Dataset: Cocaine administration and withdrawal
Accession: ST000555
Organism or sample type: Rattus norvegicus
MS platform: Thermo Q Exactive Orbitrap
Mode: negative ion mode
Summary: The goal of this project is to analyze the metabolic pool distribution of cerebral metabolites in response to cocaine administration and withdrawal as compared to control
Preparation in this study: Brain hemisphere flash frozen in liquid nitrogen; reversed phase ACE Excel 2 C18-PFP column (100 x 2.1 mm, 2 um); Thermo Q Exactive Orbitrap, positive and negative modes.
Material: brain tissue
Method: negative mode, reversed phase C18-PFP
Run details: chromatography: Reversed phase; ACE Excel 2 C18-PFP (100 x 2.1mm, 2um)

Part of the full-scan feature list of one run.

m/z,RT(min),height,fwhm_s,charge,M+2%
360.1,2.94,5.7e5,4,1,-
362.1,2.94,1.8e5,4,1,4
537.0,2.94,7.1e4,2,1,19
898.1,2.94,6.2e4,2,1,-
444.0,2.94,4.9e4,3,-,-
607.9,2.94,4.6e4,2,1,-
245.1,2.94,2.6e5,2,1,3
606.0,2.94,1.3e5,2,1,-
491.0,2.94,4.1e4,2,1,11
720.9,2.95,2.6e5,3,1,-
723.0,2.95,1.7e5,3,1,21
743.2,2.95,4.3e4,4,1,-
735.9,3.00,6.1e4,2,1,-
255.1,3.01,7.2e5,2,1,2
750.9,3.01,2.6e5,2,1,18
375.2,3.01,5.3e4,2,1,-
970.3,3.07,7.0e4,2,1,7
880.3,3.07,4.7e4,2,1,-
265.1,3.08,1.4e5,2,1,7
293.1,3.11,7.2e4,2,1,10
226.1,3.14,1.5e5,2,1,-
228.1,3.14,5.2e4,2,-,-
242.0,3.14,9.8e5,2,1,-
244.0,3.14,9.2e5,2,1,1
486.8,3.14,3.1e5,2,1,-
484.8,3.14,1.8e5,2,-,-
488.8,3.14,1.8e5,2,1,6
486.1,3.14,1.2e5,2,-,-
509.0,3.14,7.1e4,3,1,-
507.0,3.14,4.2e4,3,1,-
528.3,3.15,1.0e5,2,1,8
337.1,3.28,5.9e4,2,1,-
953.2,3.45,4.5e4,3,-,-
895.0,3.46,3.9e5,2,1,5
850.4,3.46,6.9e4,2,-,-
596.5,3.46,6.8e4,2,1,-
824.8,3.47,4.7e4,2,-,-
329.2,3.49,5.1e4,2,1,-
723.3,3.53,1.6e5,2,-,-
964.6,3.53,6.1e4,2,1,5
